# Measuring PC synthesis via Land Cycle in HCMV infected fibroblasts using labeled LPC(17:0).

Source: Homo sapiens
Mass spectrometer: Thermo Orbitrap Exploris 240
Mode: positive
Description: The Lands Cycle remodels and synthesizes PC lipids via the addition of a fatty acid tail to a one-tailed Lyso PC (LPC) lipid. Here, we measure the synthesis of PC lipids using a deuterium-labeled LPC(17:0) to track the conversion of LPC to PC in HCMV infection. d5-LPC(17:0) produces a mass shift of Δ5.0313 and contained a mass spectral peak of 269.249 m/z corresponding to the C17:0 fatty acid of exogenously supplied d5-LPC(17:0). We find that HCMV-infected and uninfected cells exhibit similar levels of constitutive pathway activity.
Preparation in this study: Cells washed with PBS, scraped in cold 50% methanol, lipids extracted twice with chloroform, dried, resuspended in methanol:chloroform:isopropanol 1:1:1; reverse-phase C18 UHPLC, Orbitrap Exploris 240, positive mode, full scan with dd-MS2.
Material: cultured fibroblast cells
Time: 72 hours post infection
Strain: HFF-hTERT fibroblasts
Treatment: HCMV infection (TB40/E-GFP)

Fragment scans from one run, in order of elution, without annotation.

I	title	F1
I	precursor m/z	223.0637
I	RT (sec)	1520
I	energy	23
mz,INTENSITY
70.056,18
90.911,19
99.989,20
100.132,17
110.083,19
202.089,33
223.064,100
//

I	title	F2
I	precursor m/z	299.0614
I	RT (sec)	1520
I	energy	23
mz,INTENSITY
80.069,57
96.032,54
212.956,59
225.127,100
228.967,68
//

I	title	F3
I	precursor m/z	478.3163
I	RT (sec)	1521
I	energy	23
mz,INTENSITY
51.069,52
87.963,71
96.000,56
124.083,63
131.023,52
195.816,59
216.896,60
228.963,100
//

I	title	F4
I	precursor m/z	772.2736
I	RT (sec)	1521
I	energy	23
mz,INTENSITY
97.985,51
137.108,57
164.921,54
202.089,100
209.956,52
228.964,55
416.704,60
546.090,52
600.361,59
//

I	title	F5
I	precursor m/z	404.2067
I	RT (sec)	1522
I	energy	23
mz,INTENSITY
88.978,85
100.112,61
151.874,64
187.015,55
202.089,100
218.180,55
231.151,53
311.050,54
311.743,56
//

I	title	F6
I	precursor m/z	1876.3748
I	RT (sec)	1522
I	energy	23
mz,INTENSITY
165.263,60
167.976,52
183.755,64
202.089,100
255.139,57
322.250,57
448.818,56
1417.119,59
1580.976,62
//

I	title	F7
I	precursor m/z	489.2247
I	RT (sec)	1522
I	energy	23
mz,INTENSITY
54.969,5
55.013,5
133.033,5
142.023,5
175.186,5
202.089,9
210.123,6
292.083,5
316.658,5
324.967,5
400.986,6
410.866,6
421.896,5
489.225,100
//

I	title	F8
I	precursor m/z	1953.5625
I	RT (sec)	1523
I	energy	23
mz,INTENSITY
228.970,100
297.983,67
624.393,88
653.942,70
//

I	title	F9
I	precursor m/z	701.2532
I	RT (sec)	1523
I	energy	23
mz,INTENSITY
111.038,60
202.089,100
232.073,77
474.870,64
681.420,65
//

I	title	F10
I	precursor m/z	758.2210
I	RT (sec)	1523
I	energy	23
mz,INTENSITY
149.045,10
202.089,8
221.084,13
225.043,8
239.095,15
281.051,37
295.103,8
299.061,100
355.069,37
359.028,32
415.036,35
429.088,50
503.106,42
758.218,6
//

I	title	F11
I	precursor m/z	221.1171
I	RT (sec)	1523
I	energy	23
mz,INTENSITY
69.982,5
88.978,6
90.977,14
99.940,4
129.949,4
167.116,5
221.117,100
//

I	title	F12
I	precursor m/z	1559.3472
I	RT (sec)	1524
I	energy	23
mz,INTENSITY
159.546,16
202.089,34
215.428,18
219.862,16
228.966,100
270.464,16
298.085,19
312.370,18
342.171,19
435.750,18
514.614,16
625.316,21
633.759,17
1425.949,21
//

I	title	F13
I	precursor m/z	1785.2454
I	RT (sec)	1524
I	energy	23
mz,INTENSITY
190.190,50
202.089,100
267.604,59
271.380,58
402.537,49
429.627,53
450.726,54
752.241,55
1023.422,65
//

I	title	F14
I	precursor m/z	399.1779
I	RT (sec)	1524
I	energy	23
mz,INTENSITY
110.988,3
151.886,2
200.954,2
399.178,100
//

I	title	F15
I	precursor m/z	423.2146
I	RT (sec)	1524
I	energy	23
mz,INTENSITY
93.890,5
175.894,5
202.089,12
228.968,6
274.188,6
350.916,5
401.324,6
423.214,100
//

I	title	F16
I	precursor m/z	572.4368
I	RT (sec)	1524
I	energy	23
mz,INTENSITY
85.064,75
254.081,80
279.886,99
382.305,84
485.442,89
562.655,100
//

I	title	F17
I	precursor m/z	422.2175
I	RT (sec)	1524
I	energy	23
mz,INTENSITY
56.343,81
63.627,100
70.296,78
81.039,82
81.784,90
101.248,75
101.559,90
104.425,93
116.390,81
117.531,80
194.419,90
208.204,92
//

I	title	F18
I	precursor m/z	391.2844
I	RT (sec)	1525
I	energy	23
mz,INTENSITY
69.029,52
116.093,53
173.133,63
202.089,100
228.962,84
387.217,69
//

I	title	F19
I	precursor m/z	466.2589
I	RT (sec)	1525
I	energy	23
mz,INTENSITY
58.840,58
68.266,58
84.286,49
144.624,49
145.346,57
198.409,57
202.089,100
228.965,93
300.038,49
//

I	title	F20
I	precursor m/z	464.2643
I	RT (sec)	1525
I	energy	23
mz,INTENSITY
88.040,48
100.033,57
105.041,44
202.089,100
450.697,48
//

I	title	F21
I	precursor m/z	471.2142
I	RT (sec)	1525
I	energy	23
mz,INTENSITY
51.002,18
58.912,17
80.109,22
88.978,20
103.024,21
103.915,18
202.089,36
436.492,17
471.213,100
//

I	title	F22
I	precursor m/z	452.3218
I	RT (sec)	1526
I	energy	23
mz,INTENSITY
66.962,67
68.023,74
98.112,69
132.917,67
185.792,74
201.070,85
228.964,100
282.908,69
302.303,73
312.010,73
//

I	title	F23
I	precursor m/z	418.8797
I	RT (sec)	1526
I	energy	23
mz,INTENSITY
85.088,55
88.978,62
127.039,53
145.008,49
202.089,100
//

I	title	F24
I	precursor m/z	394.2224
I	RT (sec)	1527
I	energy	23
mz,INTENSITY
71.892,88
79.056,72
80.957,82
188.099,86
228.960,89
228.972,100
230.028,85
353.762,85
//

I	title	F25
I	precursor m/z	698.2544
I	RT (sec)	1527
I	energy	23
mz,INTENSITY
107.934,67
154.859,52
224.964,67
228.965,80
295.103,100
346.772,61
//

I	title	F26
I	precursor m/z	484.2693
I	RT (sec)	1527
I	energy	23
mz,INTENSITY
75.898,96
77.042,92
86.886,80
443.759,86
445.546,100
465.246,86
482.046,91
//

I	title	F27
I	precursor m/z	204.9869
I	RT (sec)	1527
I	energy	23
mz,INTENSITY
88.978,13
204.987,100
//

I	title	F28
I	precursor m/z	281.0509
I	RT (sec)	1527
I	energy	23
mz,INTENSITY
52.002,27
66.052,30
67.022,33
72.013,31
105.852,29
110.133,30
202.089,57
212.264,29
228.968,37
281.051,100
//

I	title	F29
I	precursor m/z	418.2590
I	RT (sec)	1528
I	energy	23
mz,INTENSITY
54.071,59
88.978,70
141.068,54
141.995,58
228.965,100
273.975,55
353.164,56
//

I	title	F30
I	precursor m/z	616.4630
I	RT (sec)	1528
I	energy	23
mz,INTENSITY
134.937,100
195.229,88
228.966,100
243.831,99
254.115,85
255.961,85
392.989,87
393.803,95
486.420,84
522.038,78
//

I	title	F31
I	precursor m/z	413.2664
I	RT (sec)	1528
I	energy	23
mz,INTENSITY
56.513,34
57.973,35
60.826,38
76.799,35
117.026,36
118.547,35
158.768,34
174.293,37
201.455,41
230.582,41
242.721,37
378.480,39
413.266,100
//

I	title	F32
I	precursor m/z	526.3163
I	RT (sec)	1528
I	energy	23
mz,INTENSITY
132.487,43
145.222,37
228.966,100
229.068,39
249.375,39
253.580,37
384.487,43
518.584,40
//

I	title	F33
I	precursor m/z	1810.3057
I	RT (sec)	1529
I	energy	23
mz,INTENSITY
171.214,29
228.959,100
279.137,32
524.943,28
611.259,32
827.987,31
900.298,33
//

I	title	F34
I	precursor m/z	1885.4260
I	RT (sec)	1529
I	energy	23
mz,INTENSITY
279.412,77
311.304,85
620.608,87
679.651,78
1004.349,100
1013.757,85
1024.536,85
1775.647,100
//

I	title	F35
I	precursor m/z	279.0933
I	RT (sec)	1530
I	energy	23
mz,INTENSITY
99.949,5
176.176,6
218.886,5
228.961,23
228.976,10
279.093,100
//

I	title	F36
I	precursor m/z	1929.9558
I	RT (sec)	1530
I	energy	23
mz,INTENSITY
161.989,50
202.089,100
266.203,51
288.332,52
473.227,46
617.506,56
1267.548,48
1408.897,46
1543.565,56
1551.169,56
1823.055,55
1883.195,55
//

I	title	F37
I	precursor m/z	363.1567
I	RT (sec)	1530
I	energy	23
mz,INTENSITY
88.978,15
148.901,16
190.905,17
320.363,17
363.157,100
//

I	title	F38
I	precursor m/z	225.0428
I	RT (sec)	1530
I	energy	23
mz,INTENSITY
76.094,28
111.962,27
117.116,25
187.017,25
202.089,43
225.043,100
//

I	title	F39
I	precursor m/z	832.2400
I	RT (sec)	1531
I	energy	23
mz,INTENSITY
164.964,8
184.882,9
221.084,15
239.095,21
281.051,13
299.062,40
355.069,100
415.039,13
429.090,18
430.736,11
489.056,12
//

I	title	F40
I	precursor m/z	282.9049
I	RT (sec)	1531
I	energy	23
mz,INTENSITY
85.046,93
99.123,96
144.914,96
145.155,93
172.093,90
212.223,100
//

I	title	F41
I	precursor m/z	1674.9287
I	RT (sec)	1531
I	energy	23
mz,INTENSITY
178.260,73
298.589,81
651.413,85
738.313,100
925.685,98
990.548,91
1099.154,88
//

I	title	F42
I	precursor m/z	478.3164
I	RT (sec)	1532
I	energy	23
mz,INTENSITY
78.974,69
84.894,61
91.077,75
105.985,70
107.054,67
160.131,71
228.967,100
268.317,73
408.173,71
//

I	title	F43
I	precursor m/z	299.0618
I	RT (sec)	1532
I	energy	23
mz,INTENSITY
79.939,66
106.924,79
127.128,72
139.141,75
225.128,100
236.095,76
282.994,87
299.063,95
//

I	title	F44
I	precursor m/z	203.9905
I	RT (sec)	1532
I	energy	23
mz,INTENSITY
48.417,18
51.649,16
56.341,23
65.597,21
67.664,21
78.172,18
98.183,18
191.679,20
203.990,100
//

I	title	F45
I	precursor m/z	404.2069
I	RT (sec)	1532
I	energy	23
mz,INTENSITY
81.869,52
172.079,58
219.811,60
228.966,100
237.265,76
284.202,74
324.814,58
//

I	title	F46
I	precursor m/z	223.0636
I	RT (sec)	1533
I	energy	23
mz,INTENSITY
73.074,18
88.092,15
116.885,14
168.190,14
202.078,86
204.118,16
223.064,100
//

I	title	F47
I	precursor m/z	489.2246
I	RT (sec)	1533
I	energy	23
mz,INTENSITY
58.052,5
76.980,5
118.066,5
202.078,19
228.965,6
459.421,5
489.226,100
//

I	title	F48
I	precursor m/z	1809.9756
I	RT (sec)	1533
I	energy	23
mz,INTENSITY
202.078,100
206.841,15
217.534,15
228.962,65
274.297,17
492.059,15
603.426,14
1328.688,18
//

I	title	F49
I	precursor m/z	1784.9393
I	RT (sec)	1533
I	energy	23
mz,INTENSITY
202.078,100
203.082,41
259.859,25
660.967,23
756.096,26
902.352,25
1564.279,27
//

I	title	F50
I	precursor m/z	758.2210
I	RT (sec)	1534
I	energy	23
mz,INTENSITY
149.045,13
202.078,20
221.085,14
225.044,11
239.096,14
281.051,33
295.103,9
299.062,100
341.018,12
355.071,35
359.028,38
415.037,41
429.089,55
503.108,55
//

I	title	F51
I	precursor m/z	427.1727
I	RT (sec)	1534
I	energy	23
mz,INTENSITY
161.952,18
179.002,14
202.078,100
203.082,15
228.968,74
263.774,15
359.165,15
394.327,16
394.359,15
427.173,94
//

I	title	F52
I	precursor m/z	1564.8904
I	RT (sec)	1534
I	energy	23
mz,INTENSITY
180.485,21
202.078,100
350.672,19
360.049,24
437.381,25
1092.435,23
1295.552,28
1441.328,25
1450.939,22
//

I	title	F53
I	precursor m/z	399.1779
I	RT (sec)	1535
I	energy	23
mz,INTENSITY
52.930,2
55.942,2
66.931,2
133.978,2
182.095,2
185.077,2
202.078,12
387.775,2
399.178,100
//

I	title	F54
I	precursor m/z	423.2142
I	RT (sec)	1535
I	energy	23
mz,INTENSITY
150.190,5
202.078,33
228.970,18
423.214,100
//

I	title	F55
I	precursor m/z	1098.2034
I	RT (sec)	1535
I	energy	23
mz,INTENSITY
202.078,100
228.960,63
293.172,18
666.989,20
667.344,18
//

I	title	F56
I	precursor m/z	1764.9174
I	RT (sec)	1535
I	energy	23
mz,INTENSITY
158.095,19
181.087,22
202.078,100
509.377,20
596.908,22
612.927,20
1119.287,23
1353.743,22
1376.230,23
//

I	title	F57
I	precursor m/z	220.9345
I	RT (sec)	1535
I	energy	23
mz,INTENSITY
52.036,21
57.075,21
90.977,74
125.953,19
150.971,21
169.120,20
199.785,21
202.077,100
//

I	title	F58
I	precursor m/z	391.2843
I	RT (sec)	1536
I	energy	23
mz,INTENSITY
73.015,83
125.128,85
146.053,81
211.029,98
307.751,100
325.033,95
329.035,80
//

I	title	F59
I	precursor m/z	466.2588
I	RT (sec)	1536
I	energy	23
mz,INTENSITY
94.976,89
200.063,95
220.903,91
243.928,95
253.300,100
//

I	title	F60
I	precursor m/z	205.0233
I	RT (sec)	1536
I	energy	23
mz,INTENSITY
69.003,7
169.819,8
185.211,9
205.023,100
//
